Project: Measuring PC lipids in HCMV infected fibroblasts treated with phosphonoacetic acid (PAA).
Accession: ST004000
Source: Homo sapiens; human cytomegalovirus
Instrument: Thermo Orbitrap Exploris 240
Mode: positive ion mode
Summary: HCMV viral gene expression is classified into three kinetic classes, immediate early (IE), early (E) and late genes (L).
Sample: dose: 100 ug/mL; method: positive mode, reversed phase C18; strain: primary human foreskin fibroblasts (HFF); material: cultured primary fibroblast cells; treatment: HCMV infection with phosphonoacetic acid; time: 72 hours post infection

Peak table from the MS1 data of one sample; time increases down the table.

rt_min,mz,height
0.12,523.8644,1.4e5
0.12,435.3218,1.1e5
0.12,262.0503,1.0e5
0.12,537.8800,1.0e5
0.12,338.3419,1.0e5
0.12,392.8145,9.0e4
0.61,513.8425,2.9e5
0.61,485.8112,1.4e5
0.61,470.8114,1.1e5
0.61,471.7955,1.0e5
0.61,467.8368,9.7e4
0.61,453.7849,8.6e4
0.87,350.9824,1.9e5
0.87,379.0137,1.4e5
0.87,330.8446,7.9e4
0.87,322.9510,7.7e4
0.89,470.8115,7.4e4
1.02,362.9263,7.5e4
1.23,294.9388,6.9e4
1.23,288.9219,6.8e4
1.23,356.9093,6.5e4
1.50,761.6596,1.4e5
1.50,744.7964,6.2e4
1.52,239.2248,1.7e5
1.52,1300.1509,1.0e5
1.52,768.6121,8.4e4
1.52,953.3599,6.8e4
1.54,764.6179,2.8e5
1.54,752.7101,2.6e5
1.54,766.6149,1.9e5
1.54,745.7577,1.4e5
1.55,256.8207,3.0e5
1.55,220.1179,3.0e5
1.55,747.7547,2.0e5
1.55,771.5702,1.9e5
1.55,432.6936,1.5e5
1.55,1301.1121,1.2e5
1.55,896.3629,1.2e5
1.55,960.3122,1.1e5
1.55,1304.0711,9.9e4
1.55,1290.2407,9.2e4
1.55,376.7320,8.6e4
1.55,1014.2773,7.9e4
1.55,312.7823,7.4e4
1.55,1302.1478,7.1e4
1.55,740.8022,7.0e4
1.55,778.9667,6.2e4
1.57,335.1060,7.9e5
1.57,762.6210,4.0e5
1.57,757.6655,3.7e5
1.57,780.4455,3.4e5
1.57,760.6238,3.3e5
1.57,765.5792,3.3e5
1.57,769.5734,3.3e5
1.57,779.4841,2.9e5
1.57,774.5288,2.9e5
1.57,770.5347,2.8e5
1.57,754.7072,2.2e5
1.57,758.6268,1.7e5
1.57,768.5376,1.6e5
1.57,763.5823,1.6e5
1.57,956.3181,1.6e5
1.57,753.6713,1.6e5
1.57,781.4809,1.6e5
1.57,838.4040,1.5e5
1.57,756.7043,1.3e5
1.57,1312.0581,1.3e5
1.57,900.3566,1.2e5
1.57,488.6552,1.2e5
1.57,1305.1073,1.2e5
1.57,1286.2462,1.1e5
1.57,773.5677,1.0e5
1.57,434.6906,1.0e5
1.57,902.3537,9.4e4
1.57,1291.2008,9.0e4
1.57,743.7606,8.5e4
1.57,722.4866,8.5e4
1.57,844.3954,8.2e4
1.57,751.7488,8.1e4
1.57,1289.2044,8.0e4
1.57,316.7765,7.8e4
1.57,724.4838,7.4e4
1.57,763.6566,6.8e4
1.57,836.4073,6.7e4
1.57,1018.2710,6.6e4
1.57,795.4570,6.2e4
1.58,782.4424,4.3e5
1.58,767.5763,3.8e5
1.58,759.6625,2.8e5
1.58,750.7131,2.4e5
1.58,786.4364,2.0e5
1.58,840.4009,1.9e5
1.58,490.6522,1.8e5
1.58,898.3597,1.7e5
1.58,776.5257,1.6e5
1.58,842.3980,1.5e5
1.58,1310.0614,1.5e5
1.58,1306.0670,1.5e5
1.58,958.3152,1.4e5
1.58,748.7161,1.4e5
1.58,749.7519,1.3e5
1.58,1283.2869,1.3e5
1.58,1288.2424,1.2e5
1.58,1303.1090,1.2e5
1.58,1285.2849,1.1e5
1.58,954.3216,1.1e5
1.58,492.6493,1.1e5
1.58,1296.1570,9.7e4
1.58,1307.1038,9.7e4
1.58,783.4779,9.4e4
1.58,788.4335,8.9e4
1.58,779.9650,8.2e4
1.58,1281.2909,7.8e4
1.58,778.5230,7.8e4
1.58,1280.3298,7.3e4
1.58,606.5694,7.2e4
1.58,723.4854,6.8e4
1.58,725.4826,6.4e4
1.58,951.3629,6.4e4
1.60,775.4902,2.8e5
1.60,372.7380,1.8e5
1.60,314.7793,1.5e5
1.60,773.4931,1.5e5
1.60,1293.1982,1.1e5
1.60,1297.1927,7.4e4
1.60,904.3510,6.9e4
1.60,785.5473,6.4e4
1.62,777.4870,3.8e5
1.62,772.5316,3.8e5
1.62,413.2662,3.3e5
1.62,755.6685,3.2e5
1.62,778.4484,1.5e5
1.62,258.8178,1.5e5
1.62,1295.1959,1.1e5
1.62,1016.2739,9.1e4
1.62,1284.2498,7.8e4
1.62,742.7996,7.7e4
1.62,962.3094,7.7e4
1.62,1056.8886,7.6e4
1.62,546.6138,7.5e4
1.62,428.6995,7.5e4
1.62,1287.2830,7.1e4
1.62,1278.3329,6.8e4
1.63,430.6965,1.6e5
1.63,1308.0645,1.5e5
1.63,1298.1528,1.2e5
1.63,370.7410,1.1e5
1.63,664.5281,6.6e4
1.65,273.1672,3.9e5
1.65,215.1253,1.1e5
1.65,241.2218,8.2e4
1.65,386.2901,7.4e4
1.66,513.8426,8.5e4
1.66,1292.2378,6.4e4
1.68,254.8237,2.0e5
1.68,374.7351,1.6e5
1.68,550.6078,8.0e4
1.68,788.5059,7.6e4
1.68,790.4302,7.1e4
1.68,1276.3350,6.7e4
1.70,356.2796,5.0e5
1.70,336.1096,1.2e5
1.70,796.4193,8.2e4
1.70,793.4610,7.6e4
1.70,243.1203,7.2e4
1.71,370.2952,3.1e5
1.71,432.0981,2.8e5
1.71,548.6108,8.7e4
1.71,790.5026,6.3e4
1.73,786.5084,6.5e4
1.74,798.4167,7.5e4
1.74,428.0525,6.9e4
1.74,597.2030,6.8e4
1.74,241.1046,6.6e4
1.76,781.5533,6.8e4
1.78,431.0947,7.1e5
1.78,226.1802,1.9e5
1.78,331.2091,1.0e5
1.78,309.2271,8.1e4
1.78,800.4134,7.0e4
1.78,778.5955,6.9e4
1.78,315.1777,6.9e4
1.79,307.1539,8.6e4
1.79,783.5507,7.6e4
1.83,450.1369,1.7e5
1.83,371.2985,7.1e4
1.83,261.1097,6.8e4
1.84,357.2829,1.3e5
1.84,548.0766,1.1e5
1.86,295.0638,6.1e4
1.87,243.0758,6.2e4
1.89,760.5843,8.2e4
1.89,761.5876,8.0e4
1.94,274.2740,1.3e5
1.94,440.2121,9.2e4
1.95,319.0331,7.7e5
1.95,277.1798,2.8e5
1.95,225.1961,2.6e5
1.95,203.0038,2.3e5
1.95,430.2013,2.0e5
